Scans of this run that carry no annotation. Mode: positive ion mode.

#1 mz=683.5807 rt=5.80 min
strong (>30%): 353.284
medium (5-30%): 354.284 641.182 643.177 651.214
weak (<5%): 343.100 644.197 671.160 681.346

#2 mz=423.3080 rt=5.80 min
strong (>30%): 359.209 423.307
medium (5-30%): 124.984 139.997 158.995 173.011 189.010 191.026 251.099 273.176 299.107 341.195 356.332 361.193 377.217 379.188 395.236 397.224 405.222 409.422 421.234 421.331

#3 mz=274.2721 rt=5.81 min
strong (>30%): 274.273
medium (5-30%): 232.130 256.259

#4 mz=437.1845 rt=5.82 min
strong (>30%): 120.988 163.069 175.144 181.031 194.999 198.987 203.104 218.977 255.987 275.081 286.075 306.918 321.143 322.160 333.235 388.344 403.066 403.345 406.351 421.375 434.267 435.209

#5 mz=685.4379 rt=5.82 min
strong (>30%): 353.285 685.436
medium (5-30%): 117.088 165.055 190.899 246.136 299.124 344.764 354.280 374.744 383.158 384.203 521.398 525.136 641.185 641.386 642.193 643.189 651.221 652.220 655.504 683.617

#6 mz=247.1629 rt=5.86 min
strong (>30%): 124.086
medium (5-30%): 124.060 125.088 149.089 160.947 165.113 166.116 184.887 189.116 189.136 191.127 206.139 247.163

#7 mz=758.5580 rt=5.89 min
strong (>30%): 184.072
medium (5-30%): 185.075

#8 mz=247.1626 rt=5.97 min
strong (>30%): 124.086
medium (5-30%): 117.957 125.091 163.970 165.109 206.141 228.231 247.164
weak (<5%): 229.143

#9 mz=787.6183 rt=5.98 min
strong (>30%): 184.073
medium (5-30%): 185.078 784.581 785.585

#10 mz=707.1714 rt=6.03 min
strong (>30%): 707.168
medium (5-30%): 223.061 357.065
weak (<5%): 217.154 225.059 259.815 268.997 342.352 355.070 356.070 361.152 369.349 372.114 373.092 374.091 398.309 432.077 492.962 539.866 620.091 645.035 705.536

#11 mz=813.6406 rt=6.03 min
strong (>30%): 184.073
medium (5-30%): 185.073 810.632
weak (<5%): 80.945 164.914 184.888 219.020 342.778 507.656 559.501 647.572 809.188 809.589 811.602

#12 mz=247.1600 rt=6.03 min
strong (>30%): 124.087
medium (5-30%): 125.091 206.141 218.889
weak (<5%): 80.950 148.085 165.112 189.110

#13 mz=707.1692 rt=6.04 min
strong (>30%): 707.169
weak (<5%): 169.051 184.083 225.040 249.915 262.251 300.066 355.065 356.063 357.064 360.026 371.095 373.098 374.101 429.087 430.089 431.088 432.080 446.116 447.119 560.536 704.226

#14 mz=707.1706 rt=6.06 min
strong (>30%): 707.170
medium (5-30%): 373.098 374.102
weak (<5%): 224.076 247.217 299.056 299.086 316.792 355.074 357.067 359.027 371.101 375.008 375.115 425.347 431.092 447.120 467.967 543.654 656.344 704.441 704.477

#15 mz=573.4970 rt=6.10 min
strong (>30%): 573.495
medium (5-30%): 119.960 163.901 166.169 167.135 190.903 227.196 246.986 300.311 331.962 344.773 360.336 361.794 380.978 413.348 460.684 504.042 504.089 517.224 524.982 570.301 570.474

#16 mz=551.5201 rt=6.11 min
strong (>30%): 135.117 242.848 261.071 282.326 297.240 299.306 300.933 318.059 331.954 336.991 338.221 341.245 358.754 368.219 370.890 384.148 392.999 420.774 441.402 472.137 507.169 549.413

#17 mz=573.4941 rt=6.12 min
strong (>30%): 573.493
medium (5-30%): 90.976 123.046 255.178 271.111 280.954 284.805 333.002 342.769 398.219 406.079 455.319 457.369 528.812 536.709 569.984
weak (<5%): 262.831 361.198 370.211 530.364 533.008 535.042

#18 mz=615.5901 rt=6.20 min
strong (>30%): 615.582
medium (5-30%): 82.943 155.030 196.860 247.025 256.819 302.025 323.139 337.154 342.781 400.739 460.811 480.208 482.987 497.357 559.511 570.000 574.019 591.149 612.327 612.626 613.466

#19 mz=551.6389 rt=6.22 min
strong (>30%): 551.636
medium (5-30%): 180.873 208.891 281.299 282.282 298.340 300.322 307.168 310.310 316.945 326.866 373.703 380.855 381.331 466.984 489.268 518.369 535.458 546.209 548.450 549.095 549.405

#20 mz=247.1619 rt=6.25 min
strong (>30%): 124.086
medium (5-30%): 80.951 125.087 126.094 148.089 206.140
weak (<5%): 107.968 200.910 228.129

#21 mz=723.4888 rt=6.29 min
strong (>30%): 685.438
medium (5-30%): 439.201 495.266 551.334 607.397 663.452 664.456 686.442 687.440
weak (<5%): 184.071 608.400

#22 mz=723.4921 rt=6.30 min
strong (>30%): 685.436 686.438
medium (5-30%): 495.268 607.396 663.456 664.465
weak (<5%): 551.322 687.442

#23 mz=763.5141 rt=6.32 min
strong (>30%): 101.071 184.072
medium (5-30%): 102.071 185.077 193.991 198.862 208.899 270.814 275.971 291.857 359.024 367.323 479.032 487.975 663.452 686.532 719.125 759.572 760.501 760.589 761.630 761.685

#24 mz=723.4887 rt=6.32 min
strong (>30%): 685.436 686.441
medium (5-30%): 607.397 663.452 687.449
weak (<5%): 495.266 551.330 552.341

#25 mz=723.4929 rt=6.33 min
strong (>30%): 685.436 686.439
medium (5-30%): 495.267 663.457 664.457 687.446
weak (<5%): 551.326 607.391 608.401

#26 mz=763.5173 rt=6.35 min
strong (>30%): 101.071 184.074
medium (5-30%): 160.979 198.856 206.894 348.971 368.723 381.298 426.969 433.872 463.713 495.774 498.289 498.749 508.714 523.982 577.504 633.121 708.502 760.572 761.491 761.593

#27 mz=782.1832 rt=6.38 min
strong (>30%): 184.072 663.454 782.181
medium (5-30%): 80.949 124.066 124.085 185.082 215.073 298.182 299.071 308.255 356.077 357.071 357.838 358.088 384.787 390.267 423.300 477.004 607.388 779.516 780.564

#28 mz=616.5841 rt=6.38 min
strong (>30%): 82.946 117.963 136.048 186.959 209.053 216.918 229.916 254.828 279.165 310.859 335.039 348.055 351.148 354.930 387.015 392.854 475.689 475.984 539.997 559.515 604.610 614.966

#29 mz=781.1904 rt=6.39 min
strong (>30%): 781.189
medium (5-30%): 184.071 223.063 297.092 360.046 371.098 372.112 431.090 445.125
weak (<5%): 122.108 281.055 285.010 287.003 298.096 299.058 341.014 373.062 373.100 430.089 446.129 607.394 663.453

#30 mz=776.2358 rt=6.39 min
strong (>30%): 184.073 281.049 298.083 299.064 355.069 359.025 371.100 429.087 445.128
medium (5-30%): 221.075 223.066 225.039 282.050 285.012 300.078 301.055 341.023 356.066 357.060 415.041 774.633 776.236

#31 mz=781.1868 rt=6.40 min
strong (>30%): 781.190
medium (5-30%): 124.087 184.076 357.066 373.094
weak (<5%): 80.948 167.055 168.875 207.030 223.064 224.067 355.046 371.103 372.101 429.086 430.084 445.114 446.126 447.113 449.127 505.103 663.454

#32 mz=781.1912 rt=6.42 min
strong (>30%): 781.189
medium (5-30%): 184.072 208.034 266.992 281.051 299.063 356.063 357.060 417.050 446.114 647.558
weak (<5%): 115.093 116.106 191.037 282.049 298.090 301.071 355.063 374.099 445.122 663.459 777.585

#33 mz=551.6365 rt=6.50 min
strong (>30%): 551.630
medium (5-30%): 98.097 140.070 158.962 190.898 215.984 240.979 250.905 251.237 261.105 283.295 286.984 297.198 298.348 313.173 321.138 323.992 381.869 466.677 535.201 548.464 549.452

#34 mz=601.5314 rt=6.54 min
strong (>30%): 601.532
medium (5-30%): 176.817 178.163 208.906 236.022 284.814 296.100 369.072 370.792 394.913 413.747 426.761 431.996 432.279 461.683 476.222 527.250 530.267 564.836 595.225 598.625 598.923

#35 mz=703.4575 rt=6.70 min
strong (>30%): 703.453
medium (5-30%): 80.949 175.033 198.860 227.118 242.842 264.044 285.813 306.152 342.868 357.064 396.034 406.986 408.208 415.121 464.114 467.269 561.006 586.014 587.489 647.563 661.016

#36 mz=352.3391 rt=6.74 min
strong (>30%): 329.323
medium (5-30%): 75.029 80.949 93.030 97.104 245.224 259.239 311.314 330.324 331.332 352.342
weak (<5%): 86.047 105.073 119.091 125.136 145.092 161.132 172.033 217.193 311.730 312.826 315.193

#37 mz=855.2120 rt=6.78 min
strong (>30%): 855.206
medium (5-30%): 107.966 224.064 299.058 299.084 300.066 323.825 355.072 356.068 357.070 361.025 371.105 372.096 373.101 374.107 447.133 506.010 506.118 621.419 726.786 852.265 853.255

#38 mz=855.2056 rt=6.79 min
strong (>30%): 855.207
medium (5-30%): 224.064 297.079 355.066 356.070 357.070 359.037 371.096 372.104 373.107 374.098 429.089 446.111 447.119 592.396 757.108
weak (<5%): 208.890 225.053 359.009 375.101 464.151 740.063

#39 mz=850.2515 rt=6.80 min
strong (>30%): 355.067 371.102 372.099 429.087
medium (5-30%): 223.061 225.040 266.988 281.055 297.082 299.051 300.056 341.023 356.074 357.066 374.093 415.036 445.115 447.112 503.107 579.118 724.899 850.251

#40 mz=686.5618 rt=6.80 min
strong (>30%): 317.209 686.556
medium (5-30%): 82.945 136.046 186.811 206.896 216.919 247.857 318.209 348.990 352.815 369.355 383.140 448.753 460.988 463.795 469.993 521.287 548.997 552.977 564.850 617.543

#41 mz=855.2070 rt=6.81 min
strong (>30%): 855.214
medium (5-30%): 299.066 342.019 355.071 356.064 359.019 371.107 372.096 853.251
weak (<5%): 137.054 216.100 226.037 270.970 282.046 341.016 343.120 359.932 430.101 445.139 447.132 641.684 852.243

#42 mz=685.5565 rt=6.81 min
strong (>30%): 317.210 685.554
medium (5-30%): 157.981 206.898 216.927 223.067 223.884 244.021 276.806 407.158 427.894 445.742 477.293 515.073 572.765 635.130 643.140 651.488 659.564 683.115 683.362 683.432

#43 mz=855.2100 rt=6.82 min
strong (>30%): 855.204
medium (5-30%): 196.861 223.062 224.047 355.075 356.063 360.063 371.104 372.098 373.098 374.098 381.304 429.078 431.089 432.871 461.396 500.684 599.627 688.110 787.603
weak (<5%): 342.754 368.960

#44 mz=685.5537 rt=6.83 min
strong (>30%): 317.208 318.212 685.556
medium (5-30%): 82.946 196.862 200.866 331.108 332.860 336.838 344.967 356.767 376.024 382.299 520.771 547.753 569.042 571.743 627.287 682.170 683.593 683.656 683.983

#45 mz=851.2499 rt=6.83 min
strong (>30%): 355.067 359.028 371.101
medium (5-30%): 225.043 225.060 239.092 285.010 299.064 330.251 341.017 343.005 355.024 356.073 357.066 374.100 413.062 421.205 429.090 431.088 531.702 609.786 696.871

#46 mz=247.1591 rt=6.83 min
strong (>30%): 124.087
medium (5-30%): 80.950 125.095 148.086 151.911 189.107 202.986 206.135 206.863
weak (<5%): 90.973

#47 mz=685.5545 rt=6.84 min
strong (>30%): 685.554
medium (5-30%): 80.947 186.059 274.881 281.091 281.949 304.815 317.209 318.206 350.990 356.844 462.702 472.667 543.198 590.482 598.506 604.359 625.458 660.990 680.995
weak (<5%): 206.895 511.001

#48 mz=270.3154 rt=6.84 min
strong (>30%): 270.311
medium (5-30%): 96.921 175.001 186.218 203.065

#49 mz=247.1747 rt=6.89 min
strong (>30%): 124.087
medium (5-30%): 80.951 125.092 145.954 158.983 165.112 166.120 189.110 191.024 204.859 206.138
weak (<5%): 206.095 235.897

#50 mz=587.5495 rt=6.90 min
strong (>30%): 587.544
medium (5-30%): 213.015 251.138 258.805 271.866 281.848 311.696 318.053 318.077 334.773 358.133 380.768 417.208 417.979 419.820 437.368 503.167 511.161 516.865 534.384 558.000 582.240

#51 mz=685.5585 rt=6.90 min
strong (>30%): 317.208 685.557
medium (5-30%): 158.960 184.980 206.883 218.922 241.122 254.795 301.064 326.865 336.995 352.083 374.833 391.790 427.237 460.983 479.994 481.017 561.137 679.355 683.051 683.438

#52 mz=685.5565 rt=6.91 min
strong (>30%): 317.207 685.557
medium (5-30%): 151.068 187.900 216.923 291.870 318.219 349.198 433.018 437.088 457.253 510.981 511.419 573.496 683.422
weak (<5%): 140.907 152.191 190.903 285.037 303.111 454.773 486.368

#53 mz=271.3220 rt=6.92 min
strong (>30%): 80.952 124.084 186.222 200.985

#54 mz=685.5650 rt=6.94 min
strong (>30%): 317.206
medium (5-30%): 80.950 203.024 207.024 212.119 342.773 373.107 404.962 410.849 430.906 466.721 469.374 610.482 625.541 643.189 645.035 647.364 652.426 682.547 683.575 683.700 683.940

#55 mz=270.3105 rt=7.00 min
strong (>30%): 270.314
medium (5-30%): 83.019 123.941 124.083 186.224 200.061 228.117 254.235

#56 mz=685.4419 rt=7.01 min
strong (>30%): 317.209 685.440
medium (5-30%): 103.077 107.966 206.887 207.953 211.101 218.916 256.832 284.803 318.215 347.224 400.237 514.934 519.958 600.717 642.198 683.432 683.659
weak (<5%): 470.712 632.910 651.007

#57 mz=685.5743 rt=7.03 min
strong (>30%): 317.211
medium (5-30%): 90.981 122.094 143.111 180.004 180.895 190.906 198.863 200.951 236.040 276.950 342.775 363.072 382.188 450.843 520.857 534.096 559.533 583.953 614.912 681.585 683.432

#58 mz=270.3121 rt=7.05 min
strong (>30%): 270.312
medium (5-30%): 82.943 124.086 153.057 186.221
weak (<5%): 212.097

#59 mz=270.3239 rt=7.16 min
strong (>30%): 210.991 229.077 231.124 236.191

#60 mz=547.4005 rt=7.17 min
strong (>30%): 151.071 158.966 193.010 218.923 225.182 230.043 242.849 244.848 276.873 305.106 305.135 306.137 308.085 311.142 356.911 376.964 382.949 412.950 500.911 544.482 545.405
medium (5-30%): 489.058

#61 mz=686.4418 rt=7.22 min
strong (>30%): 686.444
medium (5-30%): 80.950 132.985 175.055 185.888 197.967 257.904 262.102 282.894 317.209 382.762 410.978 428.952 457.253 491.144 510.223 521.051 559.501 605.519 683.441 683.530 684.446

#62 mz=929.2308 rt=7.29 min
strong (>30%): 371.097 929.221
medium (5-30%): 157.014 184.957 206.893 223.076 225.042 226.952 233.041 323.876 341.007 344.767 345.006 408.949 429.085 429.851 430.078 431.088 433.089 757.357 761.018 804.600

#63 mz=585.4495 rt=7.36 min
strong (>30%): 80.949 82.944 98.920 161.981 176.039 187.993 191.898 200.865 226.947 244.844 249.865 257.960 307.140 310.314 313.178 327.301 342.782 382.834 400.936 402.746 582.396 583.476

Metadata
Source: Homo sapiens
Acquired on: maXis
Preparation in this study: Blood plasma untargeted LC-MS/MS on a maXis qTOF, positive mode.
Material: blood plasma
Treatment: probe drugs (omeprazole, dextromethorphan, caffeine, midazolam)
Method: LC-MS/MS positive mode maXis
Time: 240 min after dosing
Clinical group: before antibiotics
Study: INN - Drug Metabolism Blood
Accession: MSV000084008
